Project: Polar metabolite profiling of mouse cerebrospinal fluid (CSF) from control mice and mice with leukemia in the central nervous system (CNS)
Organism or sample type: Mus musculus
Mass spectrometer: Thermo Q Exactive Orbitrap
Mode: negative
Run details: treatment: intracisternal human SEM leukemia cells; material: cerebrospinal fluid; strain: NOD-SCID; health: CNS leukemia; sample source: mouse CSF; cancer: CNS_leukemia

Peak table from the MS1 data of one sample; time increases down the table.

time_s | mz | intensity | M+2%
769 | 219.015 | 4.6e6 | -
769 | 349.042 | 3.3e6 | -
769 | 297.026 | 1.0e6 | -
771 | 163.061 | 7.3e5 | -
773 | 331.031 | 1.9e6 | -
773 | 135.026 | 4.9e5 | -
773 | 153.992 | 4.2e5 | -
774 | 135.024 | 5.8e5 | -
774 | 295.886 | 5.0e5 | -
776 | 265.020 | 8.3e5 | -
776 | 221.031 | 7.3e5 | -
776 | 423.023 | 6.0e5 | -
776 | 351.002 | 5.2e5 | -
776 | 385.042 | 4.8e5 | -
776 | 116.978 | 4.4e5 | -
777 | 261.025 | 1.6e6 | -
777 | 134.994 | 4.2e5 | -
777 | 316.068 | 4.1e5 | -
779 | 259.010 | 8.1e5 | -
779 | 278.980 | 6.8e5 | -
779 | 72.993 | 4.4e5 | -
781 | 256.955 | 6.3e5 | -
781 | 135.037 | 5.1e5 | -
781 | 112.988 | 4.5e5 | -
782 | 138.965 | 4.0e5 | -
784 | 237.008 | 1.0e6 | -
786 | 204.034 | 6.2e5 | -
786 | 216.015 | 6.0e5 | -
786 | 249.026 | 5.7e5 | -
786 | 371.027 | 4.8e5 | -
786 | 116.979 | 4.1e5 | -
787 | 248.024 | 1.0e6 | -
789 | 135.025 | 5.5e5 | -
789 | 135.035 | 5.4e5 | -
789 | 197.978 | 4.8e5 | -
789 | 197.996 | 4.8e5 | -
790 | 235.010 | 3.9e6 | -
790 | 353.037 | 7.8e5 | -
790 | 276.073 | 5.5e5 | -
790 | 135.034 | 4.5e5 | -
792 | 361.042 | 3.0e6 | 3
792 | 320.063 | 6.1e5 | -
792 | 74.025 | 4.5e5 | -
792 | 413.037 | 4.1e5 | -
794 | 239.020 | 3.0e6 | -
794 | 271.010 | 1.4e6 | -
794 | 197.009 | 5.4e5 | -
794 | 325.021 | 4.0e5 | -
795 | 243.015 | 6.0e5 | -
795 | 117.019 | 4.3e6 | -
795 | 145.098 | 2.1e6 | -
795 | 219.015 | 1.5e6 | -
795 | 321.047 | 7.1e5 | -
797 | 275.041 | 2.3e6 | -
797 | 372.058 | 9.6e5 | -
797 | 433.063 | 4.6e5 | -
797 | 479.069 | 4.5e5 | -
800 | 159.030 | 4.1e6 | -
800 | 330.047 | 6.0e5 | -
800 | 345.011 | 5.4e5 | -
803 | 204.999 | 1.8e6 | -
803 | 345.047 | 7.0e5 | -
803 | 279.036 | 6.0e5 | -
804 | 306.047 | 4.3e5 | -
805 | 99.009 | 2.9e6 | -
805 | 169.014 | 8.6e5 | -
805 | 213.004 | 8.2e5 | -
805 | 393.068 | 4.6e5 | -
807 | 135.025 | 4.9e5 | -
807 | 148.062 | 4.7e5 | -
807 | 197.978 | 4.5e5 | -
807 | 186.005 | 4.0e5 | -
808 | 219.176 | 4.6e5 | -
810 | 245.039 | 2.1e6 | -
810 | 247.010 | 5.0e5 | -
810 | 349.031 | 4.8e5 | -
810 | 316.032 | 4.3e5 | -
810 | 113.978 | 4.2e5 | -
811 | 341.052 | 1.1e6 | -
811 | 143.976 | 2.7e6 | -
811 | 391.053 | 1.0e6 | -
813 | 394.063 | 5.7e5 | -
814 | 303.036 | 1.3e6 | -
815 | 198.004 | 2.1e6 | -
815 | 265.020 | 1.6e6 | -
815 | 215.997 | 8.8e5 | -
815 | 187.025 | 6.0e5 | -
816 | 333.047 | 8.5e5 | -
816 | 163.113 | 4.9e5 | -
816 | 197.978 | 4.4e5 | -
818 | 405.080 | 7.6e5 | -
818 | 259.046 | 4.7e5 | -
818 | 170.943 | 4.6e5 | -
818 | 315.036 | 4.5e5 | -
818 | 350.037 | 4.3e5 | -
818 | 123.902 | 4.1e5 | -
820 | 127.004 | 4.6e6 | -
820 | 173.105 | 4.4e6 | -
820 | 131.083 | 8.0e5 | -
820 | 363.058 | 4.2e5 | -
821 | 197.978 | 4.4e5 | -
823 | 320.063 | 1.7e6 | -
823 | 431.048 | 5.0e5 | -
824 | 183.113 | 2.8e6 | -
824 | 377.037 | 4.3e5 | -
824 | 217.035 | 4.2e5 | -
826 | 302.052 | 6.1e5 | -
826 | 287.005 | 1.3e6 | -
829 | 140.983 | 8.4e5 | -
831 | 335.063 | 7.4e5 | -
832 | 374.046 | 2.6e6 | -
832 | 419.048 | 1.0e6 | -
832 | 157.014 | 8.3e5 | -
832 | 317.016 | 7.4e5 | -
832 | 257.031 | 7.2e5 | -
834 | 334.042 | 5.1e5 | -
836 | 362.994 | 9.7e5 | -
836 | 257.982 | 4.0e5 | -
837 | 231.015 | 1.5e6 | -
837 | 225.004 | 6.8e5 | -
837 | 437.058 | 6.4e5 | -
837 | 285.026 | 6.3e5 | -
837 | 96.977 | 5.4e5 | -
839 | 289.029 | 9.8e5 | -
839 | 283.010 | 7.6e5 | -
839 | 321.047 | 5.0e5 | -
839 | 401.037 | 4.6e5 | -
841 | 218.031 | 8.8e5 | -
842 | 200.020 | 4.8e5 | -
843 | 359.027 | 1.1e6 | -
843 | 255.015 | 8.6e5 | -
844 | 313.005 | 1.0e6 | -
844 | 281.015 | 4.6e5 | -
845 | 308.027 | 7.3e5 | -
847 | 335.026 | 5.7e5 | -
847 | 365.037 | 5.2e5 | -
847 | 385.042 | 4.8e5 | -
847 | 293.015 | 4.2e5 | -
849 | 362.994 | 1.4e6 | 94
849 | 275.013 | 1.0e6 | -
849 | 426.938 | 6.3e5 | -
849 | 257.982 | 5.7e5 | -
849 | 207.015 | 4.1e5 | -
852 | 165.019 | 5.0e5 | -
852 | 315.047 | 4.4e5 | -
854 | 343.032 | 1.2e6 | -
854 | 522.074 | 5.4e5 | -
854 | 437.037 | 4.2e5 | -
854 | 304.032 | 4.1e5 | -
857 | 273.026 | 1.8e6 | -
857 | 259.010 | 1.2e6 | -
857 | 370.042 | 8.6e5 | -
858 | 360.058 | 1.6e6 | -
860 | 228.999 | 7.7e5 | -
861 | 306.986 | 2.1e6 | 9
861 | 364.992 | 7.8e5 | -
863 | 173.009 | 2.0e6 | -
867 | 348.030 | 9.1e5 | -
867 | 197.009 | 8.6e5 | -
867 | 137.036 | 6.0e5 | -
867 | 389.037 | 5.5e5 | -
867 | 329.016 | 4.9e5 | -
868 | 329.052 | 5.0e5 | -
868 | 137.025 | 4.1e5 | -
871 | 227.020 | 3.8e6 | -
873 | 213.999 | 4.3e5 | -
875 | 319.031 | 3.1e6 | 3
875 | 196.976 | 4.0e5 | -
882 | 287.005 | 8.6e5 | -
884 | 299.005 | 1.9e6 | 3
884 | 76.970 | 8.1e5 | -
884 | 116.929 | 7.2e5 | -
884 | 114.933 | 6.0e5 | -
887 | 291.036 | 4.9e5 | -
888 | 271.010 | 1.6e6 | -
888 | 149.009 | 8.3e5 | -
888 | 272.883 | 7.7e5 | -
893 | 198.955 | 4.0e5 | -
894 | 194.906 | 2.5e6 | -
894 | 254.982 | 4.8e5 | -
896 | 325.021 | 5.7e5 | -
896 | 263.005 | 5.0e5 | -
899 | 228.999 | 7.7e5 | -
901 | 489.053 | 4.0e5 | -
902 | 75.009 | 2.6e6 | -
902 | 95.980 | 7.9e5 | -
904 | 88.988 | 2.5e6 | -
906 | 311.005 | 4.2e5 | -
907 | 313.020 | 6.5e5 | -
910 | 127.004 | 1.2e6 | -
912 | 123.999 | 2.5e6 | -
914 | 381.988 | 1.2e6 | 4
915 | 335.026 | 1.6e6 | -
915 | 419.048 | 4.5e5 | -
919 | 447.043 | 4.7e5 | -
920 | 137.036 | 5.5e5 | -
922 | 254.982 | 1.7e6 | 5
922 | 214.000 | 4.9e5 | -
922 | 304.998 | 4.9e5 | -
933 | 137.036 | 5.3e5 | -
935 | 96.970 | 3.0e6 | -
935 | 378.989 | 1.3e6 | 1
935 | 237.125 | 5.6e5 | -
938 | 411.999 | 1.0e6 | 1
940 | 88.988 | 2.4e6 | -
941 | 101.024 | 1.1e6 | -
944 | 381.971 | 7.4e5 | -
945 | 444.949 | 3.3e6 | 11
948 | 141.002 | 3.2e6 | -
950 | 245.954 | 7.3e5 | -
950 | 271.010 | 4.8e5 | -
951 | 145.014 | 4.8e6 | -
951 | 88.988 | 2.7e6 | -
951 | 257.982 | 4.6e5 | -
953 | 75.009 | 2.2e6 | -
953 | 88.004 | 1.8e6 | -
953 | 184.992 | 1.3e6 | -
953 | 127.004 | 1.2e6 | -
953 | 166.055 | 6.6e5 | -
953 | 426.938 | 5.1e5 | 13
954 | 231.992 | 5.1e5 | -
956 | 96.970 | 3.0e6 | -
956 | 123.999 | 2.3e6 | -
963 | 145.014 | 4.3e6 | -
963 | 94.993 | 4.7e5 | -
964 | 127.004 | 1.1e6 | -
966 | 214.984 | 8.2e5 | -
969 | 117.019 | 2.2e6 | -
976 | 129.019 | 4.8e6 | -
976 | 117.019 | 2.6e6 | -
976 | 88.004 | 1.6e6 | -
980 | 75.009 | 2.2e6 | -
980 | 127.004 | 1.1e6 | -
980 | 241.036 | 6.2e5 | -
990 | 88.988 | 2.1e6 | -
992 | 123.999 | 2.1e6 | -
993 | 75.009 | 2.0e6 | -
993 | 99.009 | 1.5e6 | -
993 | 123.056 | 1.1e6 | -
993 | 127.004 | 1.0e6 | -
993 | 137.036 | 5.2e5 | -
995 | 88.004 | 1.5e6 | -
995 | 231.975 | 1.2e6 | 9
995 | 121.041 | 6.0e5 | -
1002 | 137.036 | 5.1e5 | -
1003 | 115.004 | 6.6e5 | -
1006 | 96.970 | 2.6e6 | -
1008 | 172.958 | 1.5e6 | -
1008 | 251.016 | 5.2e5 | -
1011 | 145.014 | 3.6e6 | -
1013 | 117.019 | 2.1e6 | -
1013 | 122.968 | 1.2e6 | -
1013 | 127.999 | 4.8e5 | -
1015 | 99.009 | 1.5e6 | -
1015 | 125.024 | 4.4e5 | -
1019 | 145.014 | 2.5e6 | -
1021 | 157.012 | 6.7e5 | -
1021 | 137.036 | 4.2e5 | -
1023 | 294.919 | 5.0e5 | -
1024 | 219.969 | 1.3e6 | -
1024 | 257.982 | 8.7e5 | -
1024 | 416.948 | 8.2e5 | -
1024 | 259.961 | 5.3e5 | -
1026 | 180.926 | 2.8e6 | -
1026 | 310.935 | 6.4e5 | -
1026 | 74.962 | 6.3e5 | -
1027 | 392.856 | 1.6e6 | -
1027 | 248.895 | 6.2e5 | -
1027 | 124.002 | 3.2e6 | -
1027 | 246.898 | 2.1e6 | -
1027 | 246.943 | 1.1e6 | -
1027 | 204.971 | 9.6e5 | -
1027 | 140.934 | 8.6e5 | -
1027 | 335.398 | 7.8e5 | -
1027 | 123.971 | 6.3e5 | -
1028 | 394.853 | 5.8e5 | -
1029 | 286.891 | 2.4e6 | -
1029 | 134.973 | 1.0e6 | -
1029 | 288.888 | 8.1e5 | -
1029 | 294.887 | 7.6e5 | -
1029 | 100.987 | 7.6e5 | -
1029 | 354.860 | 7.3e5 | -
1029 | 270.943 | 7.3e5 | -
1029 | 188.931 | 5.2e5 | -
1029 | 400.834 | 4.4e5 | -
1030 | 458.827 | 9.4e5 | -
1031 | 368.384 | 3.8e6 | -
1031 | 256.927 | 3.1e6 | -
1031 | 402.885 | 2.1e6 | -
1031 | 442.866 | 1.8e6 | -
1031 | 707.774 | 1.0e6 | -
1031 | 162.967 | 1.0e6 | -
1031 | 84.991 | 1.0e6 | -
1031 | 696.779 | 9.6e5 | -
1031 | 182.923 | 9.2e5 | -
1031 | 230.948 | 8.0e5 | -
1031 | 792.746 | 7.1e5 | -
1031 | 590.816 | 6.9e5 | -
1031 | 376.908 | 6.2e5 | -
1031 | 564.793 | 5.6e5 | -
1031 | 268.910 | 5.4e5 | -
1031 | 103.413 | 4.9e5 | -
1031 | 162.951 | 4.7e5 | -
1031 | 228.917 | 4.6e5 | -
1032 | 348.388 | 3.8e6 | -
1032 | 272.922 | 4.5e6 | -
1032 | 484.851 | 4.4e6 | -
1032 | 908.712 | 4.4e6 | -
1032 | 96.988 | 4.2e6 | -
1032 | 877.713 | 4.0e6 | -
1032 | 352.863 | 2.1e6 | -
1032 | 931.697 | 1.9e6 | -
1032 | 560.318 | 1.4e6 | -
1032 | 400.847 | 1.1e6 | -
1032 | 378.887 | 1.1e6 | -
1032 | 220.919 | 1.0e6 | -
1032 | 601.807 | 9.6e5 | -
1032 | 334.880 | 9.2e5 | -
1032 | 895.373 | 7.9e5 | -
1032 | 855.731 | 7.8e5 | -
1032 | 294.891 | 7.4e5 | -
1032 | 387.879 | 7.1e5 | -
1032 | 586.819 | 6.1e5 | -
1032 | 356.904 | 6.0e5 | -
1032 | 102.990 | 6.0e5 | -
1032 | 498.820 | 5.2e5 | -
1032 | 225.969 | 5.1e5 | -
1032 | 720.770 | 4.9e5 | -
1032 | 118.952 | 4.2e5 | -
1034 | 844.727 | 4.8e6 | -
1034 | 579.812 | 4.5e6 | -
1034 | 336.901 | 2.6e6 | -
1034 | 368.885 | 2.4e6 | -
1034 | 802.745 | 1.7e6 | -
1034 | 296.908 | 1.6e6 | -
1034 | 692.786 | 1.3e6 | -
1034 | 150.963 | 1.2e6 | -
1034 | 683.444 | 1.2e6 | -
1034 | 825.231 | 1.2e6 | -
1034 | 508.835 | 1.1e6 | -
1034 | 866.723 | 1.1e6 | -
1034 | 772.250 | 1.0e6 | -
1034 | 838.063 | 1.0e6 | -
1034 | 732.095 | 9.9e5 | -
1034 | 898.211 | 8.5e5 | -
1034 | 343.897 | 7.1e5 | -
1034 | 931.194 | 7.1e5 | -
1034 | 91.638 | 5.7e5 | -
1034 | 228.947 | 5.1e5 | -
1034 | 79.865 | 4.7e5 | -
1034 | 661.774 | 4.5e5 | -
1035 | 666.283 | 1.8e6 | -
1035 | 294.921 | 7.8e5 | -
1035 | 314.900 | 4.9e6 | -
1035 | 480.854 | 4.8e6 | 2
1035 | 613.301 | 1.5e6 | -
1035 | 983.677 | 1.5e6 | -
1035 | 719.266 | 1.3e6 | -
1035 | 873.383 | 1.2e6 | -
1035 | 845.229 | 1.1e6 | -
1035 | 932.699 | 1.1e6 | -
1035 | 754.087 | 1.0e6 | -
1035 | 400.896 | 7.8e5 | -
1036 | 633.798 | 8.0e5 | -
1037 | 402.873 | 2.5e6 | -
1037 | 507.836 | 2.2e6 | -
1037 | 205.966 | 1.2e6 | -
1037 | 749.766 | 7.4e5 | -
1037 | 171.961 | 7.4e5 | -
1037 | 101.989 | 6.1e5 | -
1037 | 574.821 | 5.5e5 | -
1037 | 145.979 | 4.0e5 | -
1038 | 257.982 | 4.0e6 | -
1038 | 758.759 | 3.2e6 | -
1038 | 441.865 | 3.1e6 | -
1038 | 296.920 | 3.1e6 | -
1038 | 362.892 | 2.7e6 | -
1038 | 864.723 | 2.5e6 | -
1038 | 306.986 | 2.0e6 | -
1038 | 416.948 | 2.0e6 | -
1038 | 468.856 | 1.5e6 | -
1038 | 719.768 | 1.3e6 | -
1038 | 739.262 | 1.1e6 | -
1038 | 792.245 | 1.0e6 | -
1038 | 228.944 | 1.0e6 | -
1038 | 878.214 | 8.6e5 | -
1038 | 91.639 | 7.8e5 | -
1038 | 161.976 | 7.8e5 | -
1038 | 334.918 | 6.6e5 | -
1038 | 259.961 | 5.0e5 | -
1038 | 653.796 | 4.9e5 | -
1038 | 103.413 | 4.7e5 | -
1038 | 454.352 | 4.4e5 | -
1038 | 350.976 | 4.4e5 | -
1038 | 646.792 | 4.3e5 | -
1038 | 165.041 | 4.3e5 | -
1040 | 229.935 | 4.2e6 | -
1040 | 791.744 | 4.7e6 | -
1040 | 897.709 | 3.8e6 | -
1040 | 654.791 | 2.3e6 | -
